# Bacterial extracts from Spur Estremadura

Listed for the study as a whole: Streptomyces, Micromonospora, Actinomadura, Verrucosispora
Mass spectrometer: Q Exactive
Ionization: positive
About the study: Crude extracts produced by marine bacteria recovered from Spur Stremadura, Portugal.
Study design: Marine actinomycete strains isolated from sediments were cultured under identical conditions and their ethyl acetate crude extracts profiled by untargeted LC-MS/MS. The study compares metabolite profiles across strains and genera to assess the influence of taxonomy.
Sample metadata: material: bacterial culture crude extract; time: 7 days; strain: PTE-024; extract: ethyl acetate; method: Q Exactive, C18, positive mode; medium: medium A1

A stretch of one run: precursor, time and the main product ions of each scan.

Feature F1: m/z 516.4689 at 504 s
| m/z | rel. int. |
|---|---|
| 89.0238 | 100 |
| 117.0191 | 5 |
| 135.0288 | 49 |

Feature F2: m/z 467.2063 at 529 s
| m/z | rel. int. |
|---|---|
| 83.0496 | 9 |
| 111.0441 | 29 |
| 112.0479 | 8 |
| 198.9644 | 31 |
| 242.9555 | 15 |
| 311.0878 | 16 |
| 354.3851 | 3 |
| 355.0789 | 30 |
| 399.1760 | 14 |
| 467.2045 | 100 |

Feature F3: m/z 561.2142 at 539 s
| m/z | rel. int. |
|---|---|
| 95.0850 | 5 |
| 102.9691 | 10 |
| 115.9643 | 11 |
| 146.9584 | 24 |
| 157.0157 | 15 |
| 159.0311 | 31 |
| 162.9667 | 5 |
| 164.9689 | 11 |
| 167.0359 | 10 |
| 169.0518 | 14 |
| 169.9747 | 56 |
| 174.9527 | 6 |
| 187.0627 | 9 |
| 187.9850 | 16 |
| 192.9637 | 20 |
| 210.9201 | 6 |
| 228.9309 | 100 |
| 231.9745 | 12 |
| 249.9859 | 6 |
| 251.9467 | 38 |
| 282.0994 | 7 |
| 290.9312 | 18 |
| 295.9384 | 21 |
| 300.1089 | 7 |
| 308.9415 | 5 |
| 313.9478 | 26 |
| 323.0453 | 15 |
| 341.0556 | 17 |
| 364.0730 | 24 |
| 403.0557 | 17 |
| 408.0612 | 16 |
| 415.1954 | 6 |
| 426.0696 | 35 |
| 515.1770 | 5 |
| 520.1882 | 6 |
| 538.1940 | 6 |

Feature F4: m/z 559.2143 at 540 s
| m/z | rel. int. |
|---|---|
| 90.9481 | 34 |
| 113.9639 | 74 |
| 123.9845 | 13 |
| 131.9739 | 18 |
| 144.9581 | 51 |
| 162.9688 | 38 |
| 164.9303 | 14 |
| 167.9741 | 73 |
| 182.9407 | 18 |
| 183.9691 | 16 |
| 187.9461 | 64 |
| 205.9567 | 29 |
| 237.0569 | 18 |
| 239.0728 | 61 |
| 249.9467 | 15 |
| 257.0833 | 73 |
| 259.0453 | 22 |
| 270.9196 | 14 |
| 273.0783 | 11 |
| 275.0949 | 12 |
| 280.0995 | 100 |
| 288.9309 | 15 |
| 291.0890 | 17 |
| 293.9364 | 36 |
| 296.0940 | 33 |
| 298.1107 | 22 |
| 311.9471 | 10 |
| 314.1052 | 11 |
| 324.0898 | 10 |
| 362.0719 | 57 |
| 365.0354 | 11 |
| 383.0445 | 13 |
| 401.0565 | 14 |
| 406.0609 | 45 |
| 413.1982 | 13 |
| 518.1874 | 31 |

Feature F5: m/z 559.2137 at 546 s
| m/z | rel. int. |
|---|---|
| 90.9482 | 30 |
| 113.9638 | 77 |
| 116.9639 | 18 |
| 123.9849 | 14 |
| 131.9747 | 18 |
| 144.9581 | 54 |
| 160.9530 | 10 |
| 162.9687 | 36 |
| 164.9308 | 16 |
| 167.9739 | 81 |
| 182.9419 | 21 |
| 183.9698 | 18 |
| 187.9463 | 73 |
| 205.9574 | 24 |
| 211.9642 | 11 |
| 237.0576 | 22 |
| 239.0725 | 81 |
| 249.9475 | 17 |
| 257.0831 | 85 |
| 259.0453 | 19 |
| 270.9212 | 21 |
| 275.0947 | 14 |
| 280.0989 | 100 |
| 288.9313 | 17 |
| 291.0889 | 20 |
| 293.9357 | 36 |
| 296.0931 | 32 |
| 298.1095 | 25 |
| 311.9482 | 11 |
| 314.1035 | 12 |
| 347.0249 | 12 |
| 362.0712 | 64 |
| 401.0571 | 19 |
| 406.0638 | 34 |
| 413.2009 | 16 |
| 518.1861 | 24 |
